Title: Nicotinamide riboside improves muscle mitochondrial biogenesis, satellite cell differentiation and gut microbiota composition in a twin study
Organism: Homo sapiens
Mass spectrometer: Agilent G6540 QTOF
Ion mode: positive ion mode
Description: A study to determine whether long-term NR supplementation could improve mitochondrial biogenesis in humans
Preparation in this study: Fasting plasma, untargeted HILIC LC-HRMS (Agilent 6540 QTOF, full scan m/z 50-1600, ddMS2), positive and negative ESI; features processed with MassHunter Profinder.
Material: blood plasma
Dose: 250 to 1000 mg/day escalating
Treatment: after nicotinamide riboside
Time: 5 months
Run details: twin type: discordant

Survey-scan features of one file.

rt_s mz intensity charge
90 987.644 1.7e3 1
90 1001.664 1.5e3 -
90 506.359 1.3e3 -
90 532.280 1.2e3 -
90 239.150 9.9e2 -
90 585.228 1.4e3 1
90 975.648 1.3e3 1
90 574.318 1.0e3 -
90 640.319 8.7e2 -
90 584.260 5.5e2 -
90 999.649 5.4e2 -
90 290.285 4.6e2 -
90 834.597 4.5e2 1
90 280.236 4.0e2 -
91 480.308 9.4e2 -
91 381.339 6.3e2 -
91 150.127 5.4e2 -
91 396.358 4.7e2 -
91 378.327 4.5e2 -
91 181.171 4.0e2 -
92 492.308 1.7e3 1
92 504.340 9.0e2 -
92 504.305 8.7e2 1
92 268.155 8.7e2 -
92 330.228 7.1e2 -
92 630.182 6.9e2 -
92 316.319 5.7e2 -
92 672.525 5.2e2 -
92 286.104 2.1e3 -
92 154.061 1.7e3 -
92 632.182 9.3e2 -
92 711.099 8.1e2 -
92 351.266 5.9e2 -
92 195.148 5.6e2 -
92 193.142 5.3e2 -
92 709.099 5.0e2 -
92 302.196 3.9e2 -
93 181.083 1.5e3 -
93 351.327 9.9e2 -
93 813.012 7.8e2 -
93 239.146 7.2e2 -
93 199.130 4.6e2 -
93 372.273 4.5e2 -
93 429.340 4.1e2 -
93 665.457 4.0e2 -
93 963.640 1.8e3 1
93 227.174 1.3e3 -
93 159.029 1.2e3 -
93 226.181 9.8e2 -
93 565.566 7.1e2 1
93 340.353 4.4e2 -
93 182.082 3.8e2 -
94 60.080 2.1e3 -
94 935.607 7.3e2 -
94 144.080 5.5e2 -
94 787.602 5.5e2 -
94 319.284 5.3e2 -
94 364.308 4.9e2 -
94 688.518 4.6e2 -
94 214.179 4.4e2 -
94 540.300 3.8e2 -
94 107.070 3.8e2 -
94 72.080 3.7e2 -
95 537.535 1.5e3 -
95 347.314 5.1e2 -
95 171.148 4.8e2 -
95 300.201 3.9e2 -
95 506.266 8.6e2 -
95 162.127 4.8e2 -
96 464.283 1.2e3 1
96 469.391 1.1e3 1
96 644.494 7.4e2 -
96 229.198 7.1e2 -
96 146.027 5.4e2 -
96 522.291 5.1e2 -
97 359.127 7.4e2 -
97 601.470 5.1e2 -
97 230.981 4.5e2 -
97 243.208 4.5e2 -
97 541.456 3.7e2 -
97 466.291 8.8e2 -
97 195.149 5.0e2 -
98 540.367 7.2e2 -
98 279.132 6.7e2 -
98 585.227 6.0e2 -
98 325.201 4.9e2 -
98 148.112 3.9e2 -
98 292.154 6.4e2 -
98 59.072 5.8e2 -
99 112.050 1.8e3 -
99 257.221 6.6e2 -
99 365.343 5.4e2 -
99 454.372 4.9e2 -
99 141.958 4.3e2 -
100 213.196 6.6e2 -
100 109.076 6.0e2 -
100 484.405 4.2e2 -
100 316.321 6.1e2 -
101 285.299 8.1e2 -
101 378.326 6.6e2 -
